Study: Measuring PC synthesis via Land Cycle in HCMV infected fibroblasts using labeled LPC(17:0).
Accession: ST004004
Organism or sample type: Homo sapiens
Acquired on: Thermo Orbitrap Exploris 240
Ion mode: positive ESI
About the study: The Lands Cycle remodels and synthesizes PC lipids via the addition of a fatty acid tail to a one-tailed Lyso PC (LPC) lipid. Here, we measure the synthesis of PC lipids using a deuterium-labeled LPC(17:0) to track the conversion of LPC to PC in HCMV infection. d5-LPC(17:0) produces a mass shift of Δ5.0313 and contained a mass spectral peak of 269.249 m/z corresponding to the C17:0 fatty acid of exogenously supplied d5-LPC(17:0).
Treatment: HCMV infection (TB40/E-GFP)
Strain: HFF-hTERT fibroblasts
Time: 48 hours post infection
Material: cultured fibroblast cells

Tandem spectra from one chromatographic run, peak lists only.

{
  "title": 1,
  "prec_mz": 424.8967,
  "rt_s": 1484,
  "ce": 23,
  "ms2": [[73.888, 72], [78.904, 87], [356.848, 100]]
}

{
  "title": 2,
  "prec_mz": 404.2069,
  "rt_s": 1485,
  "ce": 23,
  "ms2": [[63.492, 51], [65.248, 50], [69.341, 48], [159.949, 53], [202.089, 100], [241.874, 53], [353.571, 53]]
}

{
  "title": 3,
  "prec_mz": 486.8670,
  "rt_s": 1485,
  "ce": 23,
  "ms2": [[52.169, 87], [83.770, 77], [103.730, 80], [132.176, 74], [343.994, 100]]
}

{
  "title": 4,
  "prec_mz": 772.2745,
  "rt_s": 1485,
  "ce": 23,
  "ms2": [[80.948, 83], [122.836, 54], [152.846, 62], [156.972, 53], [202.089, 100], [239.095, 89], [277.230, 61]]
}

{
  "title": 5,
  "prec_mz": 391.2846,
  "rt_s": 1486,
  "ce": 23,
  "ms2": [[75.900, 82], [101.983, 67], [105.112, 90], [157.851, 100], [188.030, 99], [199.808, 69], [201.199, 81], [321.166, 77], [361.167, 76]]
}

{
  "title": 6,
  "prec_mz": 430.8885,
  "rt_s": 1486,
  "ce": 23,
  "ms2": [[63.016, 90], [76.974, 100], [127.112, 87], [133.862, 88], [196.239, 97], [295.187, 92], [376.388, 96]]
}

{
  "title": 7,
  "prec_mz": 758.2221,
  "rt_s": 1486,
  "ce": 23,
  "ms2": [[80.948, 5], [91.058, 5], [149.045, 7], [157.884, 5], [167.056, 10], [221.084, 9], [225.044, 10], [239.095, 16], [281.051, 35], [295.104, 5], [299.062, 100], [341.018, 7], [355.070, 37], [359.029, 25], [415.037, 33], [429.089, 48], [503.107, 49], [758.226, 6]]
}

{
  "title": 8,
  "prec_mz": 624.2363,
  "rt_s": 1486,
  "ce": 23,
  "ms2": [[88.978, 100], [122.846, 84], [246.104, 85], [262.910, 80], [287.286, 86], [402.709, 99], [615.256, 94]]
}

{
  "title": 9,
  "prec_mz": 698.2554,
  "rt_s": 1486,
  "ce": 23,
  "ms2": [[85.047, 41], [100.033, 46], [107.967, 48], [110.138, 48], [193.800, 41], [221.084, 75], [295.103, 100], [369.124, 93], [519.950, 42], [621.902, 42]]
}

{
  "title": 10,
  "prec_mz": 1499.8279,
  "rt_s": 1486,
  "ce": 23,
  "ms2": [[168.140, 85], [422.266, 96], [482.721, 100], [503.950, 84], [607.483, 88], [1287.348, 97]]
}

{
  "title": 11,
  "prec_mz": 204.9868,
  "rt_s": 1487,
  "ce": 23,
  "ms2": [[85.870, 9], [88.978, 19], [101.998, 10], [204.987, 100]]
}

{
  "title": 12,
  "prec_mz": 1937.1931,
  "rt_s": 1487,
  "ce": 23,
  "ms2": [[153.737, 100], [205.768, 78], [331.373, 76], [376.038, 86], [519.161, 75], [527.328, 70], [641.691, 81], [1004.037, 86], [1027.708, 88], [1212.903, 78]]
}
